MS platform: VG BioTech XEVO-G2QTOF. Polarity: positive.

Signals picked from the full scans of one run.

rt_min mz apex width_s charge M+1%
8.75 335.196 1.6e2 1 - -
8.75 169.082 1.9e2 3 - -
8.76 110.019 2.6e2 3 - -
8.76 142.123 1.4e2 2 - -
8.77 281.247 2.2e2 2 - -
8.77 190.958 1.8e2 1 - -
8.77 455.280 6.2e2 3 - -
8.77 141.982 1.4e2 3 - -
8.77 419.250 1.2e2 3 - -
8.78 523.276 1.6e2 2 - -
8.78 420.260 2.3e2 2 - -
8.78 151.038 1.3e2 2 - -
8.78 149.931 1.2e2 1 - -
8.79 437.272 7.9e2 6 - -
8.79 297.239 1.3e2 4 - -
8.79 131.534 2.1e2 4 - -
8.79 160.097 1.3e2 1 - -
8.80 501.339 1.4e2 1 - -
8.80 151.034 1.2e2 3 - -
8.81 169.085 2.8e2 7 - -
8.81 456.289 1.9e2 3 - -
8.81 353.208 1.5e2 1 - -
8.81 90.509 2.7e2 1 - -
8.81 639.244 1.7e2 2 - -
8.81 624.282 1.3e2 2 - -
8.81 297.243 2.0e2 4 - -
8.82 94.045 2.1e2 1 - -
8.82 227.201 1.5e2 2 - -
8.83 451.251 4.6e2 3 1 31
8.83 113.017 2.5e2 4 - -
8.83 451.237 2.4e2 3 - -
8.83 438.266 1.5e2 3 - -
8.84 267.177 4.2e2 6 - -
8.84 90.508 3.2e2 6 - -
8.84 131.532 1.6e2 1 - -
8.84 148.063 1.6e2 1 - -
8.85 223.990 1.7e2 6 - -
8.85 590.290 1.4e2 4 - -
8.85 224.163 2.4e2 6 - -
8.85 163.042 1.2e2 1 - -
8.85 279.234 2.1e2 7 - -
8.85 452.251 1.9e2 1 - -
8.86 142.124 1.3e2 7 - -
8.87 608.303 1.7e2 2 - -
8.87 297.247 2.8e2 6 - -
8.90 90.504 3.8e2 3 - -
8.90 112.517 1.6e2 4 - -
8.90 186.977 1.6e2 4 - -
8.90 160.981 1.2e2 3 - -
8.90 439.286 3.1e2 1 - -
8.90 186.981 2.9e2 4 - -
8.90 281.247 2.0e2 3 - -
8.91 141.987 1.3e2 1 - -
8.91 139.988 3.7e2 8 - -
8.91 149.935 1.3e2 2 - -
8.92 439.289 2.0e2 2 - -
8.92 151.033 1.2e2 4 - -
8.92 130.050 1.3e2 1 - -
8.93 158.963 2.9e2 1 - -
8.93 91.504 1.9e2 4 - -
8.93 281.242 1.6e2 3 - -
8.93 182.960 1.4e2 2 - -
8.94 188.957 2.2e2 2 - -
8.94 295.226 1.5e2 2 - -
8.94 160.097 1.2e2 3 - -
8.95 140.995 1.7e2 7 - -
8.95 624.283 1.2e2 3 - -
8.95 169.081 2.0e2 3 - -
8.95 110.018 1.5e2 3 - -
8.95 279.231 2.5e2 3 - -
8.95 297.239 2.3e2 4 - -
8.95 335.194 1.2e2 2 - -
8.96 94.044 1.8e2 2 - -
8.96 353.213 1.2e2 2 - -
8.96 148.060 1.2e2 9 - -
8.97 151.034 1.7e2 1 - -
8.97 149.931 1.2e2 4 - -
8.97 381.077 1.2e2 3 - -
8.97 90.506 3.4e2 4 - -
8.97 224.165 2.2e2 1 - -
8.97 163.035 2.2e2 1 - -
8.99 156.991 1.4e2 3 - -
8.99 281.250 2.6e2 3 - -
8.99 158.959 2.5e2 2 - -
8.99 498.324 2.9e2 6 - -
8.99 297.244 2.4e2 2 - -
8.99 491.220 1.6e2 2 - -
8.99 195.995 1.6e2 1 - -
8.99 147.930 1.5e2 3 - -
9.00 224.165 2.1e2 1 - -
9.00 160.096 1.3e2 2 - -
9.00 267.174 4.1e2 2 - -
9.00 435.247 3.9e2 3 - -
9.00 171.146 1.4e2 2 - -
9.01 435.255 2.5e2 6 - -
9.01 381.084 1.4e2 2 - -
9.01 111.518 1.9e2 1 - -
9.01 491.214 1.8e2 2 - -
9.01 499.319 1.3e2 3 - -
9.02 102.033 1.3e2 5 - -
